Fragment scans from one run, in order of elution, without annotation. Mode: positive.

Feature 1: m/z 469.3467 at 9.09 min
134.9999 73, 161.1367 87, 200.9533 53, 206.0629 63, 244.1864 58, 298.2319 64, 431.3353 68, 467.3083 180, 467.3438 203, 467.4202 105, 469.3446 999

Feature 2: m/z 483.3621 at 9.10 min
119.0877 66, 128.9386 60, 175.0600 68, 184.8894 80, 191.1787 57, 233.2319 67, 238.1778 80, 255.1236 65, 410.3279 66, 440.3389 66, 441.3053 92, 441.3380 61, 443.3377 190, 445.3457 165, 481.3340 423, 483.3556 999

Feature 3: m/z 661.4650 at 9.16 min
184.8875 73, 189.0575 79, 197.0853 179, 207.0699 94, 225.0777 570, 226.0802 114, 226.9550 114, 243.0909 75, 252.8750 191, 377.1893 68, 437.1940 79, 475.3828 68, 489.3210 140, 546.3722 89, 549.2572 66, 549.3535 145, 550.3466 114, 601.4109 114, 601.4512 346, 602.4532 101, 658.4289 101, 658.4905 157, 658.5125 185, 658.5880 75, 659.3550 71, 659.4169 101, 659.5158 263, 661.4631 999

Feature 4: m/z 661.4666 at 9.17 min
189.0614 53, 207.0735 122, 225.0765 585, 226.0719 100, 226.9512 59, 243.0679 53, 351.2442 116, 377.1972 71, 437.2182 44, 475.3692 54, 489.2923 80, 489.3261 108, 490.3175 59, 503.4059 45, 546.3765 59, 549.3152 132, 550.3323 104, 601.3491 42, 601.3979 55, 601.4431 185, 602.4308 51, 603.4409 40, 658.4536 79, 658.5071 276, 658.5906 61, 659.4261 40, 659.5144 369, 661.4673 999

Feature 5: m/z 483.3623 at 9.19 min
158.9652 38, 175.0478 54, 193.1324 39, 228.2246 35, 245.1990 36, 246.2237 36, 434.3619 42, 441.3146 38, 443.3276 93, 444.3354 53, 445.3344 116, 459.3256 37, 480.3247 42, 480.3584 41, 481.3483 347, 483.3605 999

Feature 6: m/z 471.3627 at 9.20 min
108.9599 36, 123.1171 39, 161.1114 41, 217.1094 39, 259.2368 48, 393.2933 37, 431.3376 151, 433.0175 37, 433.3247 37, 469.3366 476, 471.3595 999

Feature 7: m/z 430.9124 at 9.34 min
158.9281 64, 158.9652 999, 166.9849 61, 167.9950 502, 226.9485 495, 416.2456 58, 429.3223 94

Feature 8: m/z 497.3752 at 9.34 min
135.1199 57, 152.0618 52, 158.9137 54, 158.9644 897, 159.0043 70, 175.0586 57, 184.8809 50, 205.0519 66, 226.9495 410, 242.1091 57, 271.1437 57, 280.8619 53, 344.1924 53, 381.2622 49, 449.3924 53, 451.4013 50, 455.2567 70, 456.3500 58, 457.3310 168, 458.3306 115, 459.3495 182, 478.4801 65, 494.3495 97, 494.5590 115, 495.2654 66, 495.3602 480, 495.5666 199, 497.3741 999

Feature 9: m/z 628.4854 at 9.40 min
130.1587 58, 151.1505 50, 158.8361 64, 158.9335 50, 158.9639 103, 161.0261 52, 162.0560 65, 191.0314 56, 195.0546 62, 199.1836 193, 200.9465 90, 206.0113 114, 216.9250 159, 226.9483 87, 319.2117 71, 494.3334 51, 530.3860 50, 547.4452 51, 560.4957 999, 561.5053 255, 562.4869 89, 585.4072 54, 625.4902 99, 626.4845 85, 626.5665 98, 626.6430 86

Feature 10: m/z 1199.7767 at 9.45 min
564.2526 16, 1197.7162 21, 1197.7662 27, 1197.8126 23, 1199.7750 999

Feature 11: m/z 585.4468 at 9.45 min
121.0461 35, 216.9203 35, 219.1435 38, 405.2970 61, 501.4067 37, 519.4160 38, 529.3604 57, 543.3571 44, 545.3160 37, 545.3768 110, 546.3893 50, 582.4496 48, 582.5941 42, 583.3388 36, 583.4424 99, 583.4911 104, 585.4512 999

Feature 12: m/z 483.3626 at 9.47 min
95.0810 59, 98.0704 67, 235.1412 70, 283.2511 65, 304.3186 55, 437.3826 55, 438.3355 61, 481.2865 69, 481.3447 124, 483.3614 999

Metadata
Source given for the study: animalia
Mass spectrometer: maXis
Preparation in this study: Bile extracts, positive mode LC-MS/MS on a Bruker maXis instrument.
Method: positive mode LC-MS/MS, maXis
Material: bile
Title: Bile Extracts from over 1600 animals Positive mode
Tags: Bile Acids, Animals, Bile Salts
